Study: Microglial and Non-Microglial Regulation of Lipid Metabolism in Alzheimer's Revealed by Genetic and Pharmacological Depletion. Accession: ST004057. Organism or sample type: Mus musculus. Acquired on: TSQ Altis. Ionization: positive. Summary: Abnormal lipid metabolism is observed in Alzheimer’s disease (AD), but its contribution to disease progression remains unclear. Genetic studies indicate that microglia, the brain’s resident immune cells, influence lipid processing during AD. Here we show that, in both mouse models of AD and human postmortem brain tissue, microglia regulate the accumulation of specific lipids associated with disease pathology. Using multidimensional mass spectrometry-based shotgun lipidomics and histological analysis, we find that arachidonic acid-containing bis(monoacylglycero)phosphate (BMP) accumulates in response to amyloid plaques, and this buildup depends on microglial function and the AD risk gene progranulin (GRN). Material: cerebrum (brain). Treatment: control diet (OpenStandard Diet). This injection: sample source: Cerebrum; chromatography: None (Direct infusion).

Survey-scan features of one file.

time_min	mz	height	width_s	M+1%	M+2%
0.95	982.1	2.4e5	285	-	-
0.95	907.1	2.3e5	248	83	-
0.95	728.7	2.2e5	259	-	-
0.95	867.4	2.1e5	270	-	-
0.97	827.6	4.1e5	273	-	-
0.97	864.3	2.9e5	15	-	-
0.97	588.5	2.9e5	5	-	-
0.97	826.0	2.7e5	250	-	-
0.97	933.7	2.4e5	270	-	-
0.97	878.9	2.3e5	276	-	-
0.99	974.5	5.0e5	246	-	-
0.99	892.8	3.2e5	255	-	-
0.99	640.6	2.9e5	246	-	-
0.99	941.5	2.8e5	251	-	-
0.99	978.8	2.4e5	259	-	-
0.99	970.4	2.3e5	258	-	-
0.99	932.8	2.3e5	267	-	-
1.00	749.0	8.5e5	247	-	-
1.00	885.9	7.7e5	243	24	-
1.00	997.9	5.2e5	253	-	-
1.00	894.8	2.9e5	286	-	-
1.00	828.1	2.7e5	252	-	-
1.00	918.0	2.6e5	262	-	-
1.00	968.9	2.6e5	293	-	-
5.02	699.5	9.8e5	244	-	-
5.02	891.7	2.3e5	249	-	-
5.02	924.0	2.3e5	262	-	-
5.02	676.0	2.2e5	253	-	-
5.02	890.9	2.0e5	273	-	-
5.04	830.6	9.5e5	244	-	-
5.04	717.7	3.9e5	258	-	-
5.04	900.0	3.1e5	251	-	-
5.04	627.4	3.1e5	267	-	-
5.04	925.4	2.3e5	265	-	-
5.04	964.4	2.2e5	262	-	-
5.04	960.2	2.0e5	286	-	-
5.05	668.4	5.5e5	3	-	-
5.05	704.7	3.0e5	251	-	-
5.05	919.3	2.1e5	262	-	-
5.06	641.5	7.1e5	247	-	-
5.06	895.5	3.6e5	22	-	-
5.06	837.8	2.7e5	5	-	-
5.08	936.0	2.0e5	8	-	-
5.09	899.6	7.3e5	270	-	-
5.09	623.0	4.7e5	10	-	-
5.09	717.2	4.2e5	249	-	-
5.10	611.7	2.5e5	252	-	-
5.12	852.6	7.2e5	3	-	-
5.12	723.3	5.4e5	8	-	-
5.12	643.9	2.4e5	254	63	-
5.12	892.3	2.4e5	263	-	-
5.12	916.1	2.2e5	4	-	-
5.13	826.6	7.3e5	5	-	-
5.13	991.7	2.1e5	256	-	-
5.14	882.7	4.3e5	4	-	-
5.14	621.2	2.4e5	288	-	-
5.14	944.1	2.4e5	10	-	-
5.14	917.0	2.2e5	258	-	-
5.16	890.0	2.2e5	7	-	-
5.17	748.0	3.8e5	6	-	-
5.17	673.7	3.5e5	6	-	-
5.17	703.2	2.3e5	6	-	-
5.17	637.9	2.2e5	10	-	-
5.18	712.6	6.1e5	3	-	-
5.18	898.8	5.8e5	17	-	-
5.18	898.0	5.2e5	7	-	-
5.18	912.1	2.6e5	19	-	-
5.18	711.8	2.4e5	12	-	-
5.20	998.9	5.2e5	6	-	-
5.20	621.6	5.2e5	6	-	-
5.20	778.4	4.4e5	4	-	-
5.20	852.1	3.8e5	8	-	-
5.20	977.2	2.3e5	10	74	-
5.22	868.7	4.1e5	264	-	-
5.24	943.7	5.6e5	10	37	-
5.24	628.6	2.3e5	7	-	-
5.24	948.8	2.2e5	9	-	-
5.24	927.9	2.1e5	6	-	-
5.24	990.2	2.1e5	6	-	-
5.25	864.0	3.3e5	5	-	-
5.25	979.7	3.1e5	21	-	-
5.25	635.2	3.0e5	16	-	-
5.25	980.2	2.9e5	6	-	-
5.25	955.3	2.5e5	13	-	-
5.25	937.7	2.3e5	271	-	-
5.25	636.0	2.1e5	26	-	-
5.25	881.6	2.1e5	22	-	-
5.25	982.9	2.1e5	5	-	-
5.26	988.4	3.8e5	6	-	-
5.26	871.1	2.8e5	6	84	-
5.26	919.7	2.2e5	274	-	-
5.26	983.6	2.2e5	8	-	-
5.29	724.2	5.9e5	6	-	-
5.29	700.0	2.4e5	6	-	-
5.29	934.9	2.3e5	13	-	-
5.29	854.2	2.1e5	6	-	-
5.30	993.4	2.8e5	22	77	-
5.30	907.6	2.8e5	6	-	-
5.30	914.2	2.4e5	6	-	-
5.30	972.3	2.2e5	18	-	-
5.30	981.7	2.1e5	22	96	-
5.32	711.0	3.3e5	17	-	-
5.33	866.9	2.3e5	14	-	-
5.33	925.9	2.1e5	282	-	-
5.34	730.8	2.7e5	6	-	-
5.34	953.5	2.6e5	14	-	-
5.34	973.7	2.5e5	10	-	-
5.34	638.6	2.0e5	18	-	-
5.36	927.4	4.8e5	6	48	-
5.36	621.5	4.2e5	20	41	-
5.36	926.6	3.4e5	5	-	-
5.36	829.2	3.1e5	10	-	-
5.36	888.0	2.8e5	21	-	-
5.36	867.8	2.6e5	16	-	-
5.36	902.6	2.6e5	15	-	-
5.36	885.3	2.5e5	10	-	-
5.36	970.8	2.4e5	75	-	-
5.36	889.9	2.1e5	14	-	-
5.37	854.6	9.2e5	4	-	-
5.37	627.5	7.1e5	2	-	-
5.37	744.7	4.3e5	36	-	-
5.37	865.5	2.5e5	14	-	-
5.37	972.9	2.3e5	271	-	-
5.37	962.1	2.3e5	13	-	-
5.37	959.8	2.2e5	26	-	-
5.37	921.2	2.1e5	27	-	-
5.37	981.4	2.0e5	6	-	-
5.38	990.5	4.6e5	5	-	-
5.38	896.6	2.4e5	32	-	-
5.40	728.3	4.3e5	5	-	-
5.40	862.0	4.0e5	7	-	-
5.40	997.6	2.4e5	13	-	-
5.40	912.6	2.2e5	14	-	-
5.40	985.0	2.1e5	15	-	-
5.41	871.7	7.4e5	3	44	-
5.41	707.5	3.6e5	287	-	-
5.41	705.9	2.2e5	10	-	-
5.42	658.5	5.1e5	6	-	-
5.42	672.9	3.8e5	14	-	-
5.42	837.4	2.5e5	8	-	-
5.42	964.3	2.2e5	8	-	-
5.44	983.8	3.3e5	32	-	-
5.44	927.8	2.4e5	10	92	-
5.44	983.2	2.3e5	11	-	-
5.44	947.3	2.3e5	6	-	-
5.45	687.6	7.0e5	66	-	-
5.45	747.9	3.6e5	8	-	-
5.45	976.8	3.4e5	10	86	-
5.45	953.1	2.2e5	9	-	-
5.45	994.8	2.1e5	34	-	-
5.45	950.3	2.1e5	7	89	-
5.45	699.2	2.0e5	8	-	-
5.46	674.8	8.4e5	9	-	-
5.46	674.3	6.2e5	43	67	-
5.46	828.6	4.0e5	305	-	-
5.46	627.4	3.3e5	41	-	-
5.46	941.4	3.0e5	23	93	-
5.46	996.7	2.8e5	31	-	-
5.46	890.6	2.4e5	300	-	-
5.46	934.6	2.3e5	13	-	-
5.46	625.2	2.0e5	10	-	-
5.48	749.5	9.2e5	23	-	-
5.48	851.9	6.1e5	5	-	-
5.48	992.7	4.3e5	15	-	-
5.48	843.7	3.4e5	10	-	-
5.48	612.4	3.1e5	34	-	-
5.48	685.5	3.0e5	23	-	-
5.48	830.2	2.9e5	16	-	-
5.48	918.6	2.6e5	314	-	-
5.48	938.1	2.5e5	15	84	-
5.48	940.2	2.4e5	9	-	-
5.48	952.5	2.2e5	13	-	-
5.48	974.3	2.1e5	18	-	-
5.48	973.3	2.1e5	14	-	-
5.48	991.9	2.0e5	20	-	-
5.49	714.7	6.3e5	4	-	-
5.49	981.8	5.1e5	3	-	-
5.49	713.8	4.9e5	5	-	-
5.49	863.3	4.9e5	6	68	-
5.49	875.4	2.5e5	10	-	-
5.49	895.7	2.3e5	65	-	-
5.49	985.5	2.3e5	22	-	-
5.50	731.6	1.1e6	8	-	-
5.50	657.8	2.6e5	25	-	-
5.52	883.8	3.6e5	25	-	-
5.52	883.5	3.3e5	22	-	-
5.52	718.1	2.3e5	9	-	-
5.53	746.4	4.9e5	8	-	-
5.53	912.8	4.7e5	5	-	-
5.53	650.1	3.1e5	5	-	-
5.53	853.4	2.8e5	15	-	-
5.53	650.5	2.7e5	13	-	-
5.54	707.5	6.3e5	14	-	-
5.54	911.8	4.0e5	18	-	-
5.54	914.6	3.7e5	7	-	-
5.54	706.7	3.6e5	13	-	-
5.54	936.2	2.1e5	9	-	-
5.54	706.2	2.1e5	11	-	-
5.56	874.6	4.9e5	3	41	-
5.56	873.7	4.7e5	9	-	-
5.56	924.8	2.4e5	312	-	-
5.56	685.2	2.1e5	5	-	-
5.57	827.7	5.9e5	31	-	-
5.57	686.6	5.7e5	4	-	-
5.57	901.4	2.7e5	13	-	-
5.57	630.1	2.4e5	7	-	-
5.57	954.2	2.4e5	7	-	-
5.58	967.9	4.3e5	3	-	-
5.58	871.8	3.2e5	43	-	-
5.58	703.2	2.3e5	10	-	-
5.58	991.5	2.1e5	10	-	-
5.60	822.7	8.8e5	18	-	-
5.60	960.2	4.1e5	5	-	-
5.60	668.5	4.0e5	10	-	-
5.60	865.7	2.4e5	14	-	-
5.60	878.2	2.3e5	5	-	-
5.60	732.9	2.2e5	8	-	-
5.61	939.8	4.1e5	10	78	-
5.61	916.2	2.4e5	10	-	-
5.61	902.3	2.2e5	13	-	-
5.61	637.0	2.1e5	11	-	-
5.62	950.8	4.7e5	10	-	-
5.62	937.6	2.7e5	28	-	-
5.62	893.6	2.5e5	35	-	-
5.62	986.8	2.4e5	307	94	-
5.62	971.3	2.2e5	10	-	-
5.62	955.6	2.2e5	23	-	-
5.62	993.4	2.1e5	13	-	-
5.62	663.1	2.0e5	4	-	-
5.64	691.5	6.7e5	6	-	-
5.64	932.6	4.3e5	4	-	-
5.64	690.6	3.8e5	30	-	-
5.64	931.8	3.2e5	10	-	-
5.64	954.9	2.6e5	55	-	-
5.64	919.0	2.2e5	10	-	-
5.65	648.5	5.1e5	6	-	-
5.65	956.8	3.7e5	4	81	-
5.65	898.4	3.1e5	13	-	-
5.65	878.8	2.8e5	11	-	-
5.65	891.7	2.6e5	57	-	-
5.65	975.3	2.4e5	15	-	-
5.65	881.4	2.2e5	13	-	-
5.65	686.1	2.1e5	18	-	-
5.65	621.6	2.1e5	13	-	-
5.65	921.6	2.0e5	11	-	-
5.66	975.8	4.5e5	6	-	-
5.66	673.2	4.1e5	14	-	-
5.66	676.7	3.8e5	6	70	-
5.66	828.0	3.1e5	12	-	-
5.66	953.9	2.6e5	48	-	-
5.66	721.6	2.5e5	13	-	-
5.66	890.9	2.3e5	37	-	-
5.66	969.6	2.3e5	8	-	-
5.66	863.1	2.2e5	7	-	-
5.66	962.6	2.1e5	31	-	-
5.66	946.1	2.0e5	13	-	-
5.68	855.4	3.0e5	5	-	-
5.68	893.0	2.3e5	14	-	-
5.68	907.7	2.1e5	30	-	-
5.69	672.6	3.3e5	13	-	-
5.70	704.6	8.1e5	3	-	-
5.72	700.3	3.1e5	6	-	-
5.72	871.4	2.6e5	12	-	-
5.73	623.2	5.6e5	2	-	-
5.73	953.5	5.1e5	4	72	-
5.74	885.4	6.3e5	5	-	-
5.74	727.5	4.3e5	35	-	-
5.74	861.5	2.6e5	24	-	-
5.74	866.9	2.3e5	20	-	-
5.76	629.5	1.4e6	6	-	-
5.76	939.9	3.9e5	12	-	-
5.76	922.6	2.3e5	16	-	-
5.76	889.9	2.2e5	6	-	-
5.76	988.3	2.2e5	5	-	-
5.76	663.0	2.1e5	13	-	-
5.76	879.3	2.1e5	8	-	-
5.77	781.6	1.9e6	5	-	-
5.77	910.3	2.9e5	12	-	-
5.77	939.5	2.7e5	10	-	-
5.77	901.5	2.6e5	14	-	-
5.77	745.2	2.3e5	8	-	-
5.77	960.8	2.3e5	26	-	-
5.77	720.2	2.2e5	8	-	-
5.78	657.5	8.1e5	4	-	-
5.78	851.7	6.2e5	9	-	-
5.78	656.5	4.0e5	5	-	-
5.78	934.7	3.8e5	5	-	-
5.78	933.7	3.6e5	5	-	-
5.78	623.4	3.5e5	10	-	-
5.78	969.8	3.2e5	315	-	-
5.78	882.7	2.8e5	51	-	-
5.78	611.5	2.7e5	41	-	-
5.78	635.5	2.7e5	322	-	-
5.78	916.8	2.7e5	38	-	-
5.78	984.7	2.4e5	44	-	-
5.78	993.1	2.3e5	14	-	-
5.78	920.2	2.2e5	7	-	-
5.78	948.6	2.0e5	34	-	-
5.78	990.3	2.0e5	21	-	-
5.78	919.3	2.0e5	19	-	-
5.80	972.4	5.0e5	7	51	-
5.80	971.8	3.7e5	8	-	-
5.80	715.2	3.6e5	6	-	-
5.80	673.8	3.4e5	6	-	-
5.80	897.9	3.2e5	13	-	-
5.80	929.8	2.9e5	26	-	-
5.80	927.2	2.7e5	14	82	-
5.80	889.7	2.7e5	72	-	-
5.80	721.1	2.5e5	8	-	-
5.80	949.7	2.3e5	47	-	-
5.80	667.5	2.3e5	16	-	-
5.80	636.8	2.2e5	5	-	-
5.80	886.2	2.0e5	9	-	-
5.81	945.2	3.6e5	14	-	-
5.81	944.8	3.1e5	17	-	-
5.81	712.8	2.4e5	9	-	-
5.81	966.1	2.4e5	14	-	-
5.81	637.8	2.2e5	7	-	-
5.81	999.0	2.0e5	6	-	-
5.82	699.7	6.7e5	4	-	-
5.82	854.1	4.6e5	7	-	-
5.82	977.5	3.1e5	30	-	-
5.82	978.2	2.2e5	14	94	-
5.82	607.6	2.2e5	10	-	-
5.84	844.3	3.4e5	11	-	-
5.84	704.3	3.0e5	7	-	-
5.84	989.9	2.7e5	8	-	-
5.84	917.4	2.3e5	7	-	-
5.85	853.6	5.0e5	14	-	-
5.85	853.2	2.8e5	10	-	-
5.85	965.6	2.7e5	11	-	-
5.85	966.7	2.6e5	29	-	-
5.85	857.3	2.6e5	14	-	-
5.85	686.7	2.4e5	15	-	-
5.85	896.4	2.3e5	18	-	-
5.86	864.7	6.1e5	4	-	-
5.86	749.9	3.2e5	7	-	-
5.86	979.5	2.6e5	48	90	-
5.86	943.6	2.4e5	36	-	-
5.88	604.5	6.0e5	10	-	-
5.88	941.9	3.3e5	28	-	-
5.88	706.6	2.4e5	12	-	-
5.88	691.2	2.4e5	11	-	-
5.88	964.3	2.2e5	6	-	-
5.88	978.6	2.2e5	42	-	-
5.89	624.0	4.8e5	5	-	-
5.89	908.5	3.8e5	7	-	-
5.89	912.3	2.3e5	10	-	-
5.89	863.1	2.1e5	7	-	-
5.89	638.8	2.0e5	12	-	-
5.91	974.9	3.4e5	11	-	-
5.91	896.5	2.5e5	43	-	-
5.91	868.3	2.1e5	12	-	-
5.92	699.4	6.9e5	5	-	-
5.93	643.7	5.1e5	7	-	-
5.93	673.5	4.1e5	15	-	-
5.93	857.7	4.0e5	39	-	-
5.93	644.5	3.7e5	10	-	-
5.93	980.3	2.4e5	26	-	-
5.95	726.5	6.4e5	11	-	-
5.95	887.2	2.2e5	7	-	-
5.96	666.2	2.5e5	5	-	-
5.96	861.8	2.4e5	30	-	-
5.96	925.3	2.3e5	10	-	-
5.97	661.6	7.8e5	6	-	-
5.97	900.7	5.9e5	6	44	-
5.97	902.6	2.9e5	34	-	-
5.97	949.8	2.4e5	21	-	-
5.97	991.3	2.2e5	22	-	-
5.97	875.5	2.2e5	23	-	-
5.97	934.4	2.2e5	15	-	-
5.97	926.7	2.2e5	17	-	-
5.99	779.6	1.8e6	4	-	-
5.99	935.3	3.9e5	4	50	-
5.99	990.6	2.4e5	11	-	-
5.99	999.4	2.3e5	11	-	-
5.99	926.4	2.2e5	18	-	-
5.99	992.8	2.1e5	13	-	-
6.00	663.5	6.3e5	6	32	-
6.00	928.8	3.4e5	34	-	-
6.00	911.6	2.6e5	14	-	-
6.00	609.4	2.3e5	37	-	-
6.00	859.0	2.2e5	6	-	-
6.01	611.3	2.7e5	16	-	-
6.01	927.9	2.7e5	9	-	-
6.01	952.1	2.5e5	10	75	-
6.01	965.1	2.3e5	4	-	-
6.01	657.3	2.2e5	6	-	-
6.01	995.3	2.1e5	18	-	-
6.01	982.9	2.1e5	19	95	-
6.01	910.1	2.1e5	10	-	-
6.01	666.5	2.0e5	17	-	-
6.03	879.7	3.3e5	13	-	-
6.03	829.4	3.1e5	3	-	-
6.03	663.2	3.0e5	12	68	-
6.03	663.8	2.7e5	5	-	-
6.03	997.6	2.6e5	14	-	-
6.03	619.1	2.5e5	14	-	-
6.03	917.3	2.2e5	15	-	-
6.03	940.3	2.1e5	10	-	-
